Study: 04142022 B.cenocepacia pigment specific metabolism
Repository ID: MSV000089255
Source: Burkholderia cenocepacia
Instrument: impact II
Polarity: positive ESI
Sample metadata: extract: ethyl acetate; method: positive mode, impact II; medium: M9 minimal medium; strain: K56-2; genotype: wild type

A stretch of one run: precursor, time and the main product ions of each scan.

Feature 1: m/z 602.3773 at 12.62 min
No.,Product m/z,Abundance
1,95.0336,0.074
2,122.0569,0.033
3,185.1770,0.054
4,207.1589,0.107
5,239.1487,0.072
6,251.1732,0.221
7,252.1772,0.034
8,272.2461,0.111
9,294.2289,0.044
10,301.1409,1.000
11,302.1444,0.173
12,324.2256,0.368
13,325.2305,0.060

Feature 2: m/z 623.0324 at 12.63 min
No.,Product m/z,Abundance
1,125.9907,0.162
2,269.9370,0.121
3,289.9423,0.163
4,290.9253,0.105
5,324.2257,0.095
6,331.9543,0.237
7,351.9613,0.142
8,393.9711,0.467
9,413.9775,0.179
10,415.9742,0.233
11,455.9869,0.264
12,475.9954,0.266
13,477.9890,0.484
14,540.0063,0.826
15,558.0156,0.240
16,623.0314,1.000

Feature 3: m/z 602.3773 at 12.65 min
No.,Product m/z,Abundance
1,95.0345,0.082
2,108.0417,0.034
3,207.1590,0.109
4,239.1484,0.059
5,251.1727,0.161
6,252.1759,0.034
7,272.2454,0.156
8,294.2278,0.039
9,301.1409,1.000
10,302.1451,0.159
11,324.2261,0.389
12,325.2291,0.065

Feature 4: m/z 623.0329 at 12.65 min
No.,Product m/z,Abundance
1,125.9919,0.121
2,269.9359,0.223
3,289.9454,0.191
4,290.9260,0.128
5,291.9379,0.138
6,324.2272,0.137
7,331.9528,0.307
8,351.9593,0.201
9,393.9703,0.455
10,413.9774,0.304
11,415.9710,0.267
12,455.9891,0.280
13,457.9839,0.105
14,475.9942,0.257
15,477.9900,0.411
16,540.0064,0.787
17,558.0173,0.327
18,623.0308,1.000

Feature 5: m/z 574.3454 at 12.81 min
No.,Product m/z,Abundance
1,95.0336,0.054
2,108.0415,0.052
3,149.0229,0.106
4,157.1464,0.077
5,179.1278,0.131
6,185.1775,0.063
7,211.1179,0.066
8,223.1413,0.148
9,244.2142,0.255
10,272.2466,0.194
11,296.1945,0.479
12,297.1980,0.054
13,301.1412,1.000
14,302.1443,0.141

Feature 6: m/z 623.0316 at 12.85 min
No.,Product m/z,Abundance
1,125.9909,0.111
2,251.1729,0.181
3,324.2261,0.532
4,331.9544,0.310
5,351.9582,0.189
6,393.9718,0.428
7,413.9771,0.314
8,415.9728,0.240
9,455.9879,0.323
10,457.9839,0.135
11,475.9922,0.310
12,477.9903,0.492
13,540.0051,0.899
14,541.0070,0.145
15,558.0168,0.387
16,623.0305,1.000

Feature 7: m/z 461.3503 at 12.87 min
No.,Product m/z,Abundance
1,112.0755,0.043
2,322.3108,1.000
3,323.3144,0.179
4,358.2867,0.513
5,359.2905,0.092
6,360.2850,0.093
7,461.3497,0.161

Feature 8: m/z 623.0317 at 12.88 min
No.,Product m/z,Abundance
1,207.1584,0.113
2,251.1747,0.119
3,269.9364,0.095
4,287.9487,0.086
5,289.9440,0.158
6,311.9468,0.087
7,324.2267,0.329
8,331.9523,0.177
9,351.9616,0.173
10,393.9706,0.353
11,413.9763,0.209
12,415.9720,0.175
13,455.9868,0.239
14,475.9945,0.275
15,477.9891,0.325
16,540.0063,0.693
17,558.0186,0.283
18,623.0310,1.000

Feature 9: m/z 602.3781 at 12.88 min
No.,Product m/z,Abundance
1,95.0336,0.086
2,185.1778,0.061
3,207.1589,0.099
4,239.1473,0.052
5,251.1731,0.098
6,272.2470,0.218
7,301.1412,1.000
8,302.1456,0.172
9,324.2250,0.395
10,325.2294,0.082

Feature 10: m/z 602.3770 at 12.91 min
No.,Product m/z,Abundance
1,86.0594,0.053
2,95.0337,0.068
3,108.0407,0.056
4,185.1783,0.066
5,207.1588,0.111
6,239.1500,0.052
7,251.1739,0.198
8,272.2457,0.276
9,301.1411,1.000
10,302.1451,0.185
11,324.2258,0.447

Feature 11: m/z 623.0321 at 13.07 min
No.,Product m/z,Abundance
1,207.1597,0.272
2,217.1280,0.365
3,251.1724,0.327
4,321.2399,0.395
5,322.2328,0.242
6,324.2267,0.829
7,325.2350,0.796
8,331.9538,0.217
9,351.9600,0.238
10,393.9740,0.339
11,413.9777,0.199
12,455.9893,0.286
13,473.3495,0.221
14,475.9962,0.356
15,477.9911,0.392
16,540.0078,0.644
17,558.0172,0.233
18,623.0328,1.000

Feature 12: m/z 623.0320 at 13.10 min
No.,Product m/z,Abundance
1,207.1610,0.204
2,251.1731,0.384
3,289.9417,0.134
4,321.2396,0.280
5,324.2255,0.605
6,325.2335,0.157
7,331.9537,0.231
8,393.9709,0.288
9,413.9793,0.174
10,415.9730,0.163
11,455.9882,0.179
12,475.9942,0.239
13,477.9895,0.290
14,540.0081,0.707
15,558.0171,0.295
16,623.0325,1.000

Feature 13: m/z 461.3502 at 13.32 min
No.,Product m/z,Abundance
1,97.1001,0.050
2,322.3109,0.227
3,358.2867,1.000
4,359.2910,0.215
5,360.2848,0.229
6,461.3502,0.251

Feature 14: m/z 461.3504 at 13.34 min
No.,Product m/z,Abundance
1,83.0848,0.039
2,97.1006,0.042
3,322.3110,0.273
4,358.2872,1.000
5,359.2909,0.234
6,360.2844,0.171
7,461.3502,0.287

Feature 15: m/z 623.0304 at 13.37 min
No.,Product m/z,Abundance
1,125.9910,0.142
2,269.9367,0.122
3,289.9442,0.162
4,290.9275,0.123
5,321.2403,0.254
6,324.2262,0.314
7,329.9605,0.132
8,331.9534,0.317
9,351.9608,0.163
10,393.9709,0.456
11,413.9798,0.201
12,415.9734,0.187
13,455.9861,0.244
14,475.9936,0.307
15,477.9895,0.397
16,540.0073,0.699
17,558.0189,0.235
18,623.0313,1.000

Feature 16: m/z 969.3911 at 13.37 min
No.,Product m/z,Abundance
1,453.1754,0.042
2,539.2124,0.049
3,969.3924,1.000

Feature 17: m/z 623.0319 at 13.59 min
No.,Product m/z,Abundance
1,207.1600,0.177
2,251.1730,0.200
3,269.9381,0.157
4,287.9472,0.152
5,289.9437,0.193
6,321.2404,0.368
7,324.2254,0.393
8,331.9538,0.295
9,351.9591,0.264
10,393.9725,0.489
11,413.9771,0.313
12,415.9716,0.216
13,455.9875,0.290
14,475.9938,0.344
15,477.9889,0.449
16,540.0067,0.792
17,558.0176,0.297
18,623.0316,1.000

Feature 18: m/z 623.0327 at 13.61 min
No.,Product m/z,Abundance
1,125.9910,0.154
2,251.1729,0.164
3,289.9439,0.161
4,290.9282,0.119
5,291.9382,0.123
6,321.2410,0.301
7,324.2258,0.428
8,331.9543,0.252
9,351.9599,0.153
10,393.9714,0.439
11,413.9769,0.245
12,415.9717,0.218
13,455.9874,0.276
14,475.9946,0.246
15,477.9898,0.449
16,540.0070,0.781
17,558.0155,0.261
18,623.0316,1.000

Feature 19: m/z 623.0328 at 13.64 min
No.,Product m/z,Abundance
1,125.9914,0.108
2,207.1591,0.120
3,251.1727,0.127
4,289.9429,0.139
5,290.9268,0.123
6,321.2394,0.192
7,324.2272,0.300
8,331.9534,0.235
9,351.9597,0.103
10,393.9715,0.324
11,413.9765,0.194
12,415.9726,0.208
13,455.9864,0.247
14,475.9944,0.257
15,477.9875,0.376
16,540.0062,0.678
17,558.0138,0.267
18,623.0322,1.000

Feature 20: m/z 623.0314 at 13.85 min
No.,Product m/z,Abundance
1,125.9915,0.099
2,269.9370,0.113
3,289.9431,0.140
4,290.9281,0.097
5,324.2268,0.362
6,331.9542,0.222
7,333.9490,0.111
8,351.9611,0.183
9,393.9701,0.382
10,413.9785,0.241
11,415.9720,0.143
12,455.9860,0.227
13,475.9939,0.295
14,477.9893,0.424
15,540.0067,0.776
16,541.0085,0.095
17,558.0153,0.188
18,623.0305,1.000

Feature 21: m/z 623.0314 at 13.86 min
No.,Product m/z,Abundance
1,251.1741,0.114
2,269.9397,0.110
3,289.9428,0.152
4,290.9286,0.083
5,324.2266,0.224
6,331.9543,0.168
7,351.9612,0.149
8,393.9702,0.331
9,413.9767,0.180
10,415.9747,0.151
11,455.9879,0.247
12,457.9824,0.091
13,475.9946,0.303
14,477.9900,0.353
15,540.0067,0.668
16,541.0048,0.096
17,558.0166,0.263
18,623.0330,1.000

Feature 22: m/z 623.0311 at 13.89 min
No.,Product m/z,Abundance
1,125.9904,0.141
2,207.1604,0.109
3,251.1728,0.133
4,269.9382,0.131
5,289.9441,0.176
6,290.9288,0.095
7,324.2264,0.348
8,331.9539,0.235
9,351.9605,0.191
10,393.9705,0.400
11,413.9765,0.187
12,415.9727,0.207
13,455.9888,0.280
14,475.9936,0.320
15,477.9897,0.433
16,540.0062,0.717
17,558.0154,0.209
18,623.0319,1.000

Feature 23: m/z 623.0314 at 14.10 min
No.,Product m/z,Abundance
1,125.9909,0.090
2,251.1732,0.094
3,269.9366,0.092
4,289.9436,0.199
5,291.9379,0.091
6,324.2262,0.223
7,331.9534,0.201
8,351.9602,0.139
9,393.9704,0.327
10,413.9772,0.210
11,415.9736,0.174
12,455.9886,0.268
13,475.9915,0.230
14,477.9886,0.406
15,540.0070,0.714
16,558.0170,0.185
17,623.0316,1.000

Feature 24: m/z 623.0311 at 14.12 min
No.,Product m/z,Abundance
1,125.9908,0.100
2,251.1745,0.079
3,269.9373,0.106
4,289.9447,0.130
5,324.2262,0.278
6,331.9551,0.179
7,351.9626,0.172
8,393.9710,0.295
9,413.9780,0.189
10,415.9718,0.158
11,455.9898,0.217
12,475.9933,0.259
13,477.9892,0.342
14,540.0060,0.711
15,558.0182,0.289
16,623.0323,1.000

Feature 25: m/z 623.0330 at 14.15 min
No.,Product m/z,Abundance
1,251.1730,0.114
2,269.9376,0.121
3,289.9437,0.197
4,291.9394,0.103
5,324.2260,0.252
6,329.9582,0.116
7,331.9554,0.270
8,351.9610,0.195
9,393.9706,0.404
10,413.9770,0.247
11,415.9740,0.251
12,455.9883,0.269
13,457.9868,0.143
14,475.9946,0.315
15,477.9897,0.456
16,540.0064,0.904
17,558.0173,0.341
18,623.0314,1.000

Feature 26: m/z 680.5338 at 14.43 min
No.,Product m/z,Abundance
1,112.0278,0.056
2,231.1433,0.256
3,350.2585,0.334
4,350.7606,0.136
5,351.2612,0.036
6,353.2667,1.000
7,354.2699,0.198
8,515.3961,0.215
9,515.8987,0.137
10,516.3992,0.046

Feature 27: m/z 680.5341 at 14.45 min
No.,Product m/z,Abundance
1,112.0277,0.047
2,231.1433,0.270
3,350.2585,0.295
4,350.7600,0.119
5,351.2610,0.032
6,353.2664,1.000
7,354.2699,0.186
8,515.3962,0.203
9,515.8973,0.138
10,516.4000,0.052

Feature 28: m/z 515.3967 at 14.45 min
No.,Product m/z,Abundance
1,89.0590,0.097
2,112.0279,1.000
3,121.0332,0.165
4,131.0014,0.089
5,223.0488,0.269
6,231.1431,0.264
7,326.3047,0.482
8,327.3096,0.081
9,331.2171,0.075
10,350.2577,0.740
11,350.7594,0.325
12,351.2613,0.076
13,387.2414,0.083
14,419.3727,0.135
15,515.3964,0.259

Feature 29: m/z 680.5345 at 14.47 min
No.,Product m/z,Abundance
1,112.0275,0.074
2,231.1428,0.297
3,350.2574,0.320
4,350.7599,0.135
5,351.2596,0.037
6,353.2658,1.000
7,354.2692,0.180
8,515.3953,0.227
9,515.8973,0.174
10,516.3984,0.055

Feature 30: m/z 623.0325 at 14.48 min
No.,Product m/z,Abundance
1,289.9418,0.188
2,290.9283,0.116
3,296.1927,0.097
4,311.9468,0.107
5,331.9542,0.242
6,333.9464,0.096
7,351.9597,0.129
8,353.9565,0.093
9,393.9706,0.389
10,413.9770,0.206
11,415.9741,0.190
12,455.9881,0.342
13,457.9817,0.123
14,475.9937,0.272
15,477.9897,0.405
16,540.0062,0.759
17,558.0172,0.362
18,623.0309,1.000

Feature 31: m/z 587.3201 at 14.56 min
No.,Product m/z,Abundance
1,142.9392,0.049
2,237.2215,0.044
3,255.2324,0.118
4,256.2627,0.048
5,313.2754,0.036
6,467.3697,0.075
7,587.3196,1.000

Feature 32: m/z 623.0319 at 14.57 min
No.,Product m/z,Abundance
1,125.9911,0.161
2,269.9367,0.097
3,289.9435,0.193
4,290.9272,0.091
5,291.9402,0.097
6,329.9579,0.088
7,331.9541,0.235
8,351.9597,0.163
9,393.9707,0.354
10,413.9783,0.164
11,415.9744,0.199
12,455.9861,0.276
13,457.9837,0.095
14,475.9937,0.321
15,477.9902,0.416
16,540.0064,0.733
17,558.0167,0.266
18,623.0320,1.000

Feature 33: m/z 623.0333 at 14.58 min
No.,Product m/z,Abundance
1,269.9377,0.106
2,287.9462,0.119
3,289.9425,0.132
4,329.9593,0.107
5,331.9532,0.246
6,333.9490,0.109
7,351.9602,0.184
8,353.9566,0.138
9,393.9708,0.448
10,395.9641,0.100
11,413.9766,0.292
12,415.9727,0.230
13,455.9872,0.278
14,475.9931,0.325
15,477.9888,0.449
16,540.0059,0.816
17,558.0159,0.303
18,623.0309,1.000

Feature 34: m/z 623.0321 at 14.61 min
No.,Product m/z,Abundance
1,125.9907,0.090
2,269.9391,0.081
3,289.9432,0.152
4,290.9282,0.115
5,291.9385,0.103
6,329.9596,0.099
7,331.9557,0.228
8,351.9616,0.108
9,393.9720,0.389
10,413.9769,0.249
11,415.9720,0.197
12,455.9896,0.275
13,457.9815,0.086
14,475.9936,0.294
15,477.9893,0.365
16,540.0060,0.719
17,558.0174,0.311
18,623.0320,1.000

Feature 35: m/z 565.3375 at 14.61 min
No.,Product m/z,Abundance
1,485.3811,1.000
2,486.3856,0.268
3,487.3887,0.048
4,504.2489,0.033
5,563.2661,0.296

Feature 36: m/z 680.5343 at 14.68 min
No.,Product m/z,Abundance
1,231.1430,0.079
2,350.2580,0.438
3,350.7601,0.194
4,351.2610,0.049
5,353.2662,1.000
6,354.2692,0.182
7,515.3958,0.216
8,515.8977,0.146
9,516.3984,0.045

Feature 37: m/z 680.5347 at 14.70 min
No.,Product m/z,Abundance
1,231.1428,0.085
2,350.2578,0.436
3,350.7594,0.199
4,351.2606,0.044
5,353.2658,1.000
6,354.2692,0.193
7,515.3955,0.219
8,515.8972,0.141
9,516.3984,0.049

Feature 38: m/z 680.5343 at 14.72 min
No.,Product m/z,Abundance
1,231.1429,0.090
2,350.2579,0.475
3,350.7596,0.196
4,351.2622,0.047
5,353.2661,1.000
6,354.2695,0.189
7,515.3953,0.218
8,515.8969,0.141
9,516.3990,0.048

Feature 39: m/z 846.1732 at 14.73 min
No.,Product m/z,Abundance
1,350.2578,1.000
2,350.7601,0.445
3,351.2609,0.105
4,359.2645,0.036
5,515.3958,0.471
6,515.8974,0.277
7,516.3998,0.096

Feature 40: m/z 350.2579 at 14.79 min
No.,Product m/z,Abundance
1,81.0691,0.186
2,85.1003,0.162
3,95.0851,0.234
4,97.1002,0.097
5,109.1014,0.142
6,112.0277,0.186
7,131.0014,0.297
8,149.0112,0.143
9,231.1434,0.113
10,239.2375,0.266
11,295.1945,0.140
12,313.2042,0.133
13,313.2740,0.320
14,314.2777,0.133
15,331.2167,0.181
16,335.2951,0.204
17,350.2579,1.000

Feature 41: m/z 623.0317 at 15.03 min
No.,Product m/z,Abundance
1,125.9916,0.167
2,251.1758,0.141
3,269.9384,0.107
4,289.9448,0.126
5,290.9272,0.130
6,291.9402,0.124
7,324.2254,0.264
8,331.9549,0.176
9,351.9614,0.143
10,393.9693,0.378
11,413.9766,0.212
12,415.9751,0.193
13,455.9894,0.282
14,475.9951,0.303
15,477.9903,0.385
16,540.0074,0.665
17,558.0198,0.314
18,623.0312,1.000

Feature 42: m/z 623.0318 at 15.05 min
No.,Product m/z,Abundance
1,125.9907,0.156
2,251.1738,0.180
3,269.9370,0.139
4,289.9434,0.166
5,291.9382,0.127
6,324.2263,0.417
7,331.9547,0.246
8,351.9600,0.196
9,393.9716,0.424
10,413.9770,0.292
11,415.9726,0.206
12,455.9867,0.303
13,457.9876,0.153
14,475.9946,0.321
15,477.9895,0.504
16,540.0068,0.922
17,558.0153,0.245
18,623.0321,1.000

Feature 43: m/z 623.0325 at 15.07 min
No.,Product m/z,Abundance
1,125.9903,0.114
2,186.9632,0.123
3,207.1577,0.108
4,251.1735,0.130
5,289.9438,0.192
6,290.9259,0.106
7,324.2253,0.379
8,331.9550,0.295
9,351.9616,0.171
10,393.9704,0.404
11,413.9764,0.309
12,415.9719,0.271
13,455.9873,0.320
14,475.9932,0.337
15,477.9891,0.509
16,540.0058,0.971
17,558.0181,0.377
18,623.0312,1.000

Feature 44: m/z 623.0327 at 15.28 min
No.,Product m/z,Abundance
1,125.9906,0.127
2,251.1729,0.119
3,269.9370,0.092
4,289.9443,0.145
5,324.2267,0.325
6,331.9538,0.138
7,351.9581,0.129
8,393.9700,0.316
9,413.9786,0.190
10,415.9721,0.166
11,455.9870,0.294
12,475.9942,0.225
13,477.9888,0.310
14,540.0052,0.666
15,558.0182,0.244
16,623.0323,1.000

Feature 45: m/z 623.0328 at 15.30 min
No.,Product m/z,Abundance
1,125.9911,0.108
2,251.1732,0.129
3,289.9430,0.168
4,290.9259,0.108
5,324.2252,0.269
6,331.9548,0.195
7,351.9595,0.131
8,353.9556,0.106
9,393.9713,0.368
10,413.9750,0.183
11,415.9716,0.210
12,455.9888,0.257
13,475.9947,0.248
14,477.9893,0.452
15,540.0067,0.672
16,558.0154,0.215
17,623.0315,1.000

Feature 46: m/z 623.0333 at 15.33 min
No.,Product m/z,Abundance
1,125.9909,0.089
2,251.1722,0.088
3,269.9373,0.109
4,289.9441,0.189
5,290.9282,0.108
6,291.9383,0.088
7,324.2259,0.227
8,331.9537,0.196
9,351.9584,0.120
10,393.9708,0.318
11,413.9781,0.256
12,415.9737,0.179
13,455.9859,0.230
14,475.9935,0.217
15,477.9897,0.463
16,540.0071,0.670
17,558.0161,0.200
18,623.0325,1.000

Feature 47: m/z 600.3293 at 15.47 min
No.,Product m/z,Abundance
1,127.1111,0.141
2,212.2009,0.186
3,242.0708,0.164
4,260.0821,0.267
5,267.1277,0.127
6,284.1319,0.208
7,285.1363,0.251
8,296.1182,0.313
9,297.1251,0.351
10,299.1414,0.214
11,329.1147,0.170
12,359.1977,0.155
13,373.2159,0.220
14,540.3319,0.833
15,541.3370,0.265
16,570.3306,1.000
17,571.3317,0.308
18,600.3274,0.959

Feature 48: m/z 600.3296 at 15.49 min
No.,Product m/z,Abundance
1,127.1113,0.160
2,212.2003,0.195
3,242.0723,0.170
4,260.0823,0.280
5,267.1276,0.162
6,284.1316,0.178
7,285.1384,0.264
8,296.1182,0.338
9,297.1249,0.359
10,299.1420,0.182
11,329.1159,0.189
12,373.2150,0.233
13,427.2622,0.125
14,540.3332,0.866
15,541.3357,0.282
16,570.3301,1.000
17,571.3334,0.335
18,600.3291,0.920

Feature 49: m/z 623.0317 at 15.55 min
No.,Product m/z,Abundance
1,125.9917,0.111
2,289.9435,0.214
3,290.9272,0.114
4,324.2260,0.229
5,329.9579,0.106
6,331.9547,0.312
7,333.9518,0.106
8,351.9599,0.172
9,353.9559,0.089
10,393.9709,0.347
11,413.9783,0.241
12,415.9728,0.196
13,455.9885,0.247
14,475.9948,0.292
15,477.9901,0.383
16,540.0067,0.717
17,558.0182,0.239
18,623.0321,1.000

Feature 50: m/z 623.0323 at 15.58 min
No.,Product m/z,Abundance
1,125.9901,0.139
2,269.9362,0.102
3,289.9417,0.164
4,324.2257,0.237
5,329.9606,0.096
6,331.9544,0.193
7,351.9614,0.128
8,353.9570,0.099
9,393.9713,0.331
10,413.9783,0.232
11,415.9742,0.221
12,455.9884,0.302
13,475.9953,0.306
14,477.9906,0.415
15,540.0069,0.845
16,541.0073,0.113
17,558.0177,0.244
18,623.0315,1.000

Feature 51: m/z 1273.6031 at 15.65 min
No.,Product m/z,Abundance
1,581.2433,0.138
2,582.2464,0.039
3,637.3055,1.000
4,638.3087,0.349
5,639.3118,0.069
6,1273.6023,0.472

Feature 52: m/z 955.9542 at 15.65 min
No.,Product m/z,Abundance
1,581.2439,0.299
2,582.2462,0.091
3,637.3046,1.000
4,638.3088,0.366
5,639.3127,0.069

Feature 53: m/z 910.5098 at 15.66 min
No.,Product m/z,Abundance
1,86.0594,0.046
2,114.0907,0.031
3,156.1381,0.038
4,157.1459,0.405
5,158.1500,0.036
6,189.1355,0.049
7,212.2011,0.035
8,214.1799,0.040
9,227.2117,0.172
10,244.2147,1.000
11,245.2181,0.128
12,274.2130,0.163
13,581.2417,0.039
14,637.3040,0.062
15,910.5130,0.034

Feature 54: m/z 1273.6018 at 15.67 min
No.,Product m/z,Abundance
1,581.2435,0.144
2,582.2469,0.043
3,637.3063,1.000
4,638.3094,0.349
5,639.3129,0.064
6,1273.6042,0.376

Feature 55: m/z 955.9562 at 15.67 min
No.,Product m/z,Abundance
1,581.2432,0.313
2,582.2472,0.093
3,637.3055,1.000
4,638.3091,0.364
5,639.3124,0.078

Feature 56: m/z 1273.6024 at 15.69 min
No.,Product m/z,Abundance
1,581.2432,0.163
2,582.2472,0.047
3,637.3057,1.000
4,638.3090,0.386
5,639.3120,0.071
6,1273.6031,0.292

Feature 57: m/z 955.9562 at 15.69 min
No.,Product m/z,Abundance
1,581.2429,0.325
2,582.2467,0.098
3,637.3051,1.000
4,638.3082,0.364
5,639.3120,0.082

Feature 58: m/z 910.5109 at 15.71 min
No.,Product m/z,Abundance
1,86.0593,0.053
2,114.0906,0.037
3,156.1378,0.038
4,157.1457,0.413
5,158.1498,0.044
6,189.1358,0.045
7,201.1589,0.034
8,212.2009,0.031
9,214.1803,0.034
10,227.2119,0.152
11,244.2144,1.000
12,245.2181,0.143
13,274.2130,0.147
14,581.2427,0.035
15,637.3052,0.067

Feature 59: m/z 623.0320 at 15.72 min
No.,Product m/z,Abundance
1,269.9379,0.117
2,289.9429,0.180
3,291.9389,0.119
4,331.9537,0.273
5,351.9587,0.159
6,373.9667,0.096
7,393.9708,0.340
8,413.9788,0.168
9,415.9726,0.184
10,433.1564,0.149
11,455.9891,0.232
12,475.9936,0.265
13,477.9890,0.404
14,540.0067,0.798
15,541.0079,0.106
16,558.0179,0.243
17,621.3098,0.410
18,623.0322,1.000

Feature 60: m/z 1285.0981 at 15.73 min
No.,Product m/z,Abundance
1,581.2438,0.103
2,582.2496,0.042
3,637.3051,1.000
4,638.3094,0.384
5,639.3135,0.077
6,654.3316,0.056
7,659.2867,0.521
8,660.2914,0.196
9,661.2922,0.035
10,966.4420,0.090
11,966.9483,0.101
12,967.4470,0.054
13,1273.6056,0.409
14,1274.6063,0.303
15,1275.6084,0.122
16,1285.0922,0.318

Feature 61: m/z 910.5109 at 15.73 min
No.,Product m/z,Abundance
1,86.0596,0.032
2,114.0910,0.036
3,157.1457,0.400
4,158.1496,0.038
5,189.1364,0.051
6,212.2014,0.038
7,214.1804,0.038
8,227.2119,0.172
9,244.2146,1.000
10,245.2177,0.143
11,274.2128,0.174
12,581.2416,0.042
13,637.3053,0.058
14,910.5095,0.031

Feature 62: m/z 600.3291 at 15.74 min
No.,Product m/z,Abundance
1,127.1118,0.175
2,212.2008,0.179
3,242.0723,0.143
4,260.0828,0.311
5,267.1276,0.117
6,284.1300,0.188
7,285.1373,0.263
8,296.1189,0.312
9,297.1259,0.373
10,299.1423,0.203
11,329.1161,0.187
12,359.2009,0.128
13,373.2168,0.226
14,540.3333,0.833
15,541.3350,0.268
16,570.3311,1.000
17,571.3339,0.292
18,600.3289,0.814

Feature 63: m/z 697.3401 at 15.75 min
No.,Product m/z,Abundance
1,147.1170,0.091
2,239.0485,0.046
3,337.0248,0.200
4,393.0870,0.345
5,394.0907,0.054
6,469.1197,0.043
7,525.1802,0.249
8,526.1846,0.051
9,581.2434,0.421
10,582.2485,0.141
11,637.3043,1.000
12,638.3086,0.286
13,639.3136,0.056
14,659.2867,0.314
15,660.2913,0.137

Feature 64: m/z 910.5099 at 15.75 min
No.,Product m/z,Abundance
1,86.0593,0.042
2,157.1457,0.400
3,158.1488,0.039
4,189.1356,0.041
5,201.1600,0.031
6,212.2004,0.034
7,214.1805,0.032
8,227.2115,0.152
9,244.2145,1.000
10,245.2180,0.141
11,274.2122,0.162
12,581.2430,0.041
13,637.3054,0.051
14,784.3995,0.030

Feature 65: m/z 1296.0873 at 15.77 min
No.,Product m/z,Abundance
1,637.3053,0.187
2,638.3087,0.088
3,659.2872,1.000
4,660.2902,0.381
5,661.2922,0.068
6,974.9544,0.075
7,975.4586,0.102
8,975.9582,0.062
9,977.4344,0.211
10,977.9364,0.224
11,978.4368,0.129
12,978.9398,0.041
13,1292.5701,0.048
14,1293.0883,0.108
15,1293.6033,0.163
16,1294.1060,0.123
17,1296.0857,0.399

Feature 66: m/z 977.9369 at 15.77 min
No.,Product m/z,Abundance
1,581.2448,0.039
2,637.3057,0.232
3,638.3098,0.087
4,654.3331,0.066
5,659.2870,1.000
6,660.2896,0.380
7,661.2957,0.086
8,974.4300,0.056
9,974.9427,0.169
10,975.4551,0.174
11,975.9578,0.120
12,977.9374,0.858

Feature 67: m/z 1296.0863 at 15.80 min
No.,Product m/z,Abundance
1,637.3067,0.198
2,638.3109,0.099
3,659.2874,1.000
4,660.2922,0.366
5,661.2923,0.102
6,974.9564,0.099
7,975.4608,0.125
8,975.9595,0.086
9,977.4373,0.284
10,977.9380,0.363
11,978.4418,0.155
12,978.9370,0.061
13,1293.0907,0.122
14,1293.6041,0.196
15,1294.1079,0.158
16,1296.0894,0.546

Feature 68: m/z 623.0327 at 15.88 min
No.,Product m/z,Abundance
1,125.9912,0.091
2,269.9364,0.127
3,289.9420,0.204
4,331.9545,0.238
5,351.9602,0.141
6,353.9583,0.094
7,373.9635,0.103
8,393.9713,0.433
9,413.9767,0.251
10,415.9727,0.202
11,455.9888,0.326
12,457.9838,0.090
13,475.9935,0.311
14,477.9905,0.414
15,540.0063,0.775
16,541.0086,0.129
17,558.0167,0.317
18,623.0311,1.000

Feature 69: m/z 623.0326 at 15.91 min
No.,Product m/z,Abundance
1,269.9364,0.098
2,287.9471,0.088
3,289.9425,0.198
4,290.9264,0.109
5,324.2251,0.141
6,331.9534,0.252
7,351.9604,0.205
8,393.9703,0.365
9,413.9772,0.234
10,415.9725,0.199
11,455.9878,0.291
12,457.9823,0.086
13,475.9935,0.334
14,477.9898,0.408
15,540.0063,0.763
16,541.0089,0.106
17,558.0167,0.299
18,623.0316,1.000

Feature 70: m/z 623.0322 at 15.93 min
No.,Product m/z,Abundance
1,125.9915,0.090
2,269.9358,0.116
3,289.9434,0.142
4,290.9290,0.103
5,309.9516,0.097
6,324.2267,0.099
7,331.9528,0.226
8,351.9611,0.170
9,393.9705,0.369
10,413.9774,0.203
11,415.9729,0.192
12,455.9883,0.247
13,475.9950,0.293
14,477.9902,0.386
15,540.0065,0.883
16,541.0099,0.094
17,558.0193,0.256
18,623.0322,1.000

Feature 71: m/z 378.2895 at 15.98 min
No.,Product m/z,Abundance
1,95.0846,0.187
2,112.0275,0.876
3,131.0007,0.351
4,245.1587,0.230
5,267.2685,0.310
6,341.3069,0.359
7,342.3089,0.212
8,378.2887,1.000

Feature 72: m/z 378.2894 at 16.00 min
No.,Product m/z,Abundance
1,95.0857,0.183
2,112.0279,0.646
3,121.0333,0.126
4,131.0004,0.340
5,149.0128,0.155
6,223.0493,0.156
7,245.1587,0.227
8,267.2672,0.260
9,341.3060,0.377
10,342.3076,0.154
11,378.2890,1.000

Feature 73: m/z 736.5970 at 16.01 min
No.,Product m/z,Abundance
1,245.1591,0.166
2,378.2895,0.280
3,378.7913,0.115
4,379.2913,0.036
5,381.2977,1.000
6,382.3012,0.179
7,557.4429,0.193
8,557.9442,0.163
9,558.4461,0.060

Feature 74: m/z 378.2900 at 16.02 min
No.,Product m/z,Abundance
1,95.0854,0.145
2,99.0191,0.110
3,112.0276,0.580
4,121.0329,0.132
5,131.0010,0.308
6,223.0491,0.137
7,245.1583,0.178
8,341.3048,0.216
9,378.2887,1.000
